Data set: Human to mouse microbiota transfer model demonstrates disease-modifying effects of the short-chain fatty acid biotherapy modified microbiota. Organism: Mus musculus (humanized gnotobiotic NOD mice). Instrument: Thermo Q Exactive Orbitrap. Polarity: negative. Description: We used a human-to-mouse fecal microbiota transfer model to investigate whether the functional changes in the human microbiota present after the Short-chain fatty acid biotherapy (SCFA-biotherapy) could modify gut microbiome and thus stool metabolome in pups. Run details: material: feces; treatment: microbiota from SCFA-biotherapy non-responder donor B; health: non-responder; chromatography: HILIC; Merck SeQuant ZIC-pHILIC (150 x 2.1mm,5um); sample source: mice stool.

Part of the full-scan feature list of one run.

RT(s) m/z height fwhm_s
595 408.1152 2.1e6 18
595 259.1182 1.8e6 19
595 334.1140 1.1e6 33
595 324.0801 3.9e5 27
595 530.1274 3.7e5 7
595 301.1052 3.5e5 9
596 362.1168 1.5e6 24
596 261.1343 7.7e5 19
596 184.0725 7.4e5 19
596 171.0410 3.2e5 11
596 174.0986 2.3e6 15
596 193.5522 3.8e5 19
596 357.0818 3.4e5 44
596 272.1503 3.2e5 11
596 237.1239 3.1e5 45
597 147.0297 1.4e6 15
597 218.1029 8.2e5 55
597 171.0297 7.5e5 22
597 129.0192 7.1e5 18
597 409.1182 5.3e5 13
597 248.0579 5.2e5 25
597 412.1712 4.4e5 18
597 287.1497 4.0e5 89
597 249.0072 3.7e5 24
597 123.0562 3.1e5 12
598 173.0817 1.3e6 42
598 305.1605 5.4e5 111
598 360.1283 3.8e5 50
598 366.1184 3.4e5 43
598 493.1113 3.1e5 14
599 122.0659 1.5e6 13
599 167.0347 1.2e6 18
599 263.0226 6.1e5 16
599 334.0599 4.1e5 31
599 381.1660 3.1e5 14
600 275.1012 1.2e6 17
600 265.1192 1.0e6 12
600 243.0983 5.1e5 15
600 237.0875 4.6e5 28
600 204.9812 4.4e5 12
600 108.0453 4.3e5 61
600 274.1292 4.0e5 23
600 287.0230 3.6e5 12
600 208.0615 3.3e5 11
601 323.0770 2.4e6 29
601 206.9765 1.2e6 16
601 327.1192 5.6e5 21
601 270.0614 5.2e5 22
601 421.1610 4.3e5 19
601 205.0505 3.2e5 9
601 395.1455 3.1e5 16
602 387.1079 2.5e6 20
602 201.1131 2.4e6 46
602 193.0501 1.7e6 24
602 659.3312 7.0e5 17
602 343.1503 6.1e5 17
602 255.1238 4.5e5 22
602 412.0544 4.3e5 9
602 268.9710 4.2e5 11
602 174.0406 3.8e5 15
602 461.1227 3.3e5 10
602 268.9970 3.2e5 10
603 198.0770 2.2e6 19
603 564.1424 5.6e5 24
603 199.0975 5.4e5 70
603 397.1300 3.4e5 6
604 379.1499 8.5e5 23
604 381.1291 3.4e5 21
605 228.9784 2.4e6 16
605 158.0456 1.1e6 34
605 100.0528 6.7e5 37
605 87.0084 4.8e5 8
605 296.1136 4.2e5 10
605 354.0595 3.7e5 20
605 349.0943 3.2e5 16
606 563.1393 1.5e6 31
606 339.1189 5.2e5 40
606 513.0906 5.0e5 12
606 347.1244 4.8e5 33
606 353.1344 4.4e5 10
606 257.1143 4.2e5 24
606 252.0797 4.1e5 9
606 537.1235 3.1e5 17
606 244.0822 1.9e6 88
606 288.1084 1.7e6 38
606 331.1024 1.4e6 24
606 207.0130 6.6e5 17
606 236.0858 4.7e5 24
606 465.1505 4.6e5 30
606 281.0335 4.5e5 31
606 244.1181 3.3e5 50
606 197.0819 3.2e5 20
607 149.0719 1.0e6 18
607 162.0558 4.8e5 20
607 314.0871 4.7e5 7
607 413.1551 4.4e5 37
607 266.0892 3.7e5 24
607 383.1558 3.3e5 5
607 209.0926 3.2e5 12
608 373.1128 4.8e5 55
